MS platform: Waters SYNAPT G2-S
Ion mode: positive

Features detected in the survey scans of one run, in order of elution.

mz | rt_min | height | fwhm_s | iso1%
389.020 | 0.64 | 2.0e3 | 4 | -
115.051 | 0.64 | 1.7e3 | 4 | -
325.089 | 0.64 | 1.7e3 | 8 | -
363.066 | 0.64 | 5.2e2 | 6 | -
361.172 | 0.66 | 9.1e3 | 5 | -
171.077 | 0.66 | 7.2e3 | 4 | -
429.079 | 0.66 | 6.9e3 | 4 | -
543.132 | 0.66 | 5.7e3 | 3 | -
258.098 | 0.66 | 4.1e3 | 5 | -
248.113 | 0.66 | 3.6e3 | 5 | -
269.053 | 0.66 | 3.3e3 | 3 | -
195.076 | 0.66 | 3.3e3 | 5 | -
253.080 | 0.66 | 2.8e3 | 3 | -
214.071 | 0.66 | 2.6e3 | 3 | -
139.097 | 0.66 | 2.5e3 | 5 | -
125.071 | 0.66 | 2.3e3 | 7 | -
413.105 | 0.66 | 2.1e3 | 6 | -
324.096 | 0.66 | 1.9e3 | 4 | -
273.154 | 0.66 | 1.7e3 | 6 | -
122.071 | 0.66 | 1.6e3 | 4 | -
1029.292 | 0.66 | 1.1e3 | 3 | -
393.103 | 0.66 | 8.3e2 | 6 | -
270.945 | 0.66 | 7.6e2 | 4 | -
491.086 | 0.68 | 5.9e3 | 4 | -
154.098 | 0.68 | 5.2e3 | 3 | -
330.059 | 0.68 | 3.6e3 | 4 | -
215.139 | 0.68 | 3.5e3 | 8 | -
409.074 | 0.68 | 2.5e3 | 4 | -
391.027 | 0.68 | 2.4e3 | 3 | -
314.085 | 0.68 | 1.9e3 | 4 | -
395.094 | 0.68 | 1.6e3 | 5 | -
286.091 | 0.68 | 1.5e3 | 7 | -
241.081 | 0.68 | 1.3e3 | 10 | -
379.121 | 0.68 | 9.4e2 | 8 | -
190.107 | 0.68 | 9.2e2 | 5 | -
298.052 | 0.68 | 7.5e2 | 3 | -
128.082 | 0.69 | 9.2e3 | 4 | -
321.116 | 0.69 | 9.1e3 | 4 | -
191.046 | 0.69 | 8.3e3 | 3 | -
104.071 | 0.69 | 7.8e3 | 3 | -
269.124 | 0.69 | 7.3e3 | 3 | -
258.109 | 0.69 | 7.1e3 | 4 | -
155.045 | 0.69 | 5.2e3 | 3 | -
157.097 | 0.69 | 5.2e3 | 3 | -
189.124 | 0.69 | 4.7e3 | 4 | -
185.092 | 0.69 | 2.8e3 | 7 | -
111.056 | 0.69 | 2.7e3 | 3 | -
129.066 | 0.69 | 2.7e3 | 5 | -
175.119 | 0.69 | 2.6e3 | 6 | -
305.134 | 0.69 | 2.2e3 | 3 | -
196.108 | 0.69 | 1.7e3 | 5 | -
167.045 | 0.69 | 1.5e3 | 4 | -
178.087 | 0.69 | 1.2e3 | 7 | -
281.111 | 0.69 | 1.2e3 | 4 | -
148.097 | 0.69 | 9.6e2 | 6 | -
428.079 | 0.69 | 6.9e2 | 8 | -
142.087 | 0.71 | 8.1e3 | 4 | -
145.050 | 0.71 | 7.5e3 | 4 | -
302.087 | 0.71 | 7.4e3 | 4 | 16
155.082 | 0.71 | 6.7e3 | 8 | 16
168.066 | 0.71 | 5.7e3 | 3 | -
351.159 | 0.71 | 5.6e3 | 5 | -
172.097 | 0.71 | 5.1e3 | 4 | -
331.161 | 0.71 | 4.8e3 | 4 | -
223.108 | 0.71 | 4.5e3 | 4 | 17
112.051 | 0.71 | 4.2e3 | 4 | -
219.134 | 0.71 | 4.1e3 | 5 | -
154.087 | 0.71 | 3.6e3 | 4 | -
226.082 | 0.71 | 3.5e3 | 3 | -
152.071 | 0.71 | 3.1e3 | 5 | -
156.102 | 0.71 | 3.1e3 | 5 | -
203.139 | 0.71 | 3.1e3 | 4 | -
276.108 | 0.71 | 2.8e3 | 7 | -
154.051 | 0.71 | 2.8e3 | 3 | -
242.114 | 0.71 | 2.7e3 | 4 | -
124.040 | 0.71 | 2.7e3 | 6 | -
291.105 | 0.71 | 2.6e3 | 3 | -
180.101 | 0.71 | 2.6e3 | 4 | -
216.123 | 0.71 | 2.2e3 | 4 | -
186.113 | 0.71 | 2.2e3 | 6 | -
127.087 | 0.71 | 2.0e3 | 11 | -
275.161 | 0.71 | 1.6e3 | 4 | -
348.070 | 0.71 | 1.5e3 | 5 | -
307.081 | 0.71 | 1.4e3 | 5 | -
224.139 | 0.71 | 1.1e3 | 5 | -
185.128 | 0.71 | 1.0e3 | 6 | -
234.134 | 0.71 | 9.7e2 | 7 | -
239.103 | 0.71 | 9.1e2 | 9 | -
108.045 | 0.71 | 8.1e2 | 6 | -
290.124 | 0.73 | 6.1e3 | 9 | -
364.063 | 0.73 | 5.2e3 | 5 | 10
244.118 | 0.73 | 3.3e3 | 6 | -
144.113 | 0.73 | 3.2e3 | 5 | -
240.135 | 0.73 | 3.0e3 | 9 | -
259.079 | 0.73 | 3.0e3 | 4 | -
137.060 | 0.73 | 2.4e3 | 9 | -
319.161 | 0.73 | 2.3e3 | 7 | -
381.117 | 0.73 | 2.3e3 | 3 | -
365.143 | 0.73 | 2.1e3 | 3 | -
272.113 | 0.73 | 1.8e3 | 9 | -
453.125 | 0.73 | 1.7e3 | 3 | -
230.103 | 0.73 | 1.7e3 | 4 | -
393.100 | 0.73 | 1.5e3 | 9 | -
247.129 | 0.73 | 1.4e3 | 3 | -
226.070 | 0.73 | 1.4e3 | 13 | -
178.098 | 0.73 | 1.3e3 | 3 | -
353.085 | 0.73 | 1.2e3 | 4 | -
203.103 | 0.73 | 1.1e3 | 12 | -
246.134 | 0.73 | 1.0e3 | 13 | -
289.140 | 0.73 | 7.0e2 | 10 | -
134.060 | 0.73 | 6.9e2 | 14 | -
315.155 | 0.73 | 6.5e2 | 11 | -
402.017 | 0.73 | 6.2e2 | 7 | -
359.192 | 0.73 | 5.0e2 | 9 | -
104.053 | 0.75 | 8.5e3 | 3 | -
122.024 | 0.75 | 6.2e3 | 4 | -
112.040 | 0.75 | 5.5e3 | 5 | -
264.054 | 0.75 | 3.8e3 | 3 | -
289.055 | 0.75 | 3.4e3 | 4 | -
144.066 | 0.75 | 3.3e3 | 4 | -
196.072 | 0.75 | 2.5e3 | 5 | -
140.035 | 0.75 | 2.4e3 | 11 | -
146.081 | 0.75 | 1.7e3 | 5 | -
188.092 | 0.75 | 1.6e3 | 9 | -
274.130 | 0.75 | 8.4e2 | 12 | -
256.130 | 0.75 | 7.8e2 | 5 | -
288.104 | 0.75 | 6.9e2 | 5 | -
151.040 | 0.75 | 5.1e2 | 7 | -
122.060 | 0.76 | 7.2e3 | 5 | -
345.093 | 0.76 | 6.8e3 | 4 | -
345.177 | 0.76 | 4.3e3 | 3 | -
241.130 | 0.76 | 3.3e3 | 6 | -
533.220 | 0.76 | 2.7e3 | 5 | -
124.076 | 0.76 | 2.7e3 | 4 | -
152.034 | 0.76 | 2.6e3 | 4 | -
179.118 | 0.76 | 2.4e3 | 7 | -
208.064 | 0.76 | 2.4e3 | 6 | -
102.055 | 0.76 | 1.8e3 | 7 | -
246.109 | 0.76 | 1.7e3 | 5 | -
346.113 | 0.76 | 1.0e3 | 8 | -
162.076 | 0.76 | 8.9e2 | 4 | -
111.008 | 0.76 | 6.1e2 | 4 | -
135.006 | 0.78 | 3.2e3 | 4 | -
127.061 | 0.78 | 2.8e3 | 4 | -
244.129 | 0.78 | 1.7e3 | 6 | -
150.980 | 0.78 | 1.7e3 | 4 | -
148.061 | 0.78 | 1.6e3 | 7 | -
242.103 | 0.78 | 1.5e3 | 6 | -
404.997 | 0.78 | 1.2e3 | 4 | -
226.119 | 0.78 | 1.2e3 | 11 | -
246.042 | 0.78 | 1.1e3 | 7 | -
148.040 | 0.78 | 8.8e2 | 13 | -
281.148 | 0.78 | 5.0e2 | 5 | -
240.096 | 0.80 | 8.9e3 | 5 | -
126.056 | 0.80 | 7.9e3 | 8 | -
276.090 | 0.80 | 7.2e3 | 5 | 14
113.071 | 0.80 | 6.1e3 | 5 | -
224.092 | 0.80 | 6.1e3 | 6 | -
274.103 | 0.80 | 5.9e3 | 4 | -
201.087 | 0.80 | 5.4e3 | 5 | -
501.121 | 0.80 | 4.8e3 | 5 | -
115.087 | 0.80 | 4.1e3 | 6 | -
312.111 | 0.80 | 3.7e3 | 5 | -
192.102 | 0.80 | 3.4e3 | 4 | -
271.140 | 0.80 | 3.3e3 | 4 | -
180.102 | 0.80 | 3.1e3 | 5 | -
220.130 | 0.80 | 2.5e3 | 6 | -
218.114 | 0.80 | 2.5e3 | 5 | -
423.191 | 0.80 | 2.4e3 | 5 | -
316.102 | 0.80 | 2.3e3 | 6 | -
246.097 | 0.80 | 1.9e3 | 8 | -
371.009 | 0.80 | 1.4e3 | 4 | -
334.115 | 0.80 | 1.4e3 | 6 | -
303.118 | 0.80 | 1.3e3 | 5 | -
199.021 | 0.80 | 1.3e3 | 8 | -
232.119 | 0.80 | 9.8e2 | 11 | -
183.076 | 0.80 | 9.8e2 | 7 | -
145.105 | 0.80 | 9.1e2 | 9 | -
263.131 | 0.80 | 8.7e2 | 8 | -
300.119 | 0.80 | 8.2e2 | 11 | -
258.079 | 0.80 | 6.4e2 | 5 | -
158.129 | 0.81 | 7.0e3 | 6 | -
459.090 | 0.81 | 6.7e3 | 5 | -
231.134 | 0.81 | 5.0e3 | 9 | -
112.087 | 0.81 | 5.0e3 | 7 | -
370.073 | 0.81 | 4.7e3 | 5 | -
233.114 | 0.81 | 4.4e3 | 7 | -
430.198 | 0.81 | 4.3e3 | 6 | -
443.115 | 0.81 | 4.0e3 | 7 | -
203.139 | 0.81 | 3.5e3 | 5 | -
171.113 | 0.81 | 3.4e3 | 5 | -
227.103 | 0.81 | 3.3e3 | 13 | -
185.129 | 0.81 | 3.1e3 | 5 | -
180.088 | 0.81 | 2.2e3 | 6 | -
179.081 | 0.81 | 1.8e3 | 14 | -
184.097 | 0.81 | 1.4e3 | 12 | -
210.076 | 0.81 | 1.4e3 | 7 | -
140.119 | 0.81 | 1.4e3 | 5 | -
181.097 | 0.81 | 1.1e3 | 21 | -
174.124 | 0.81 | 1.1e3 | 6 | -
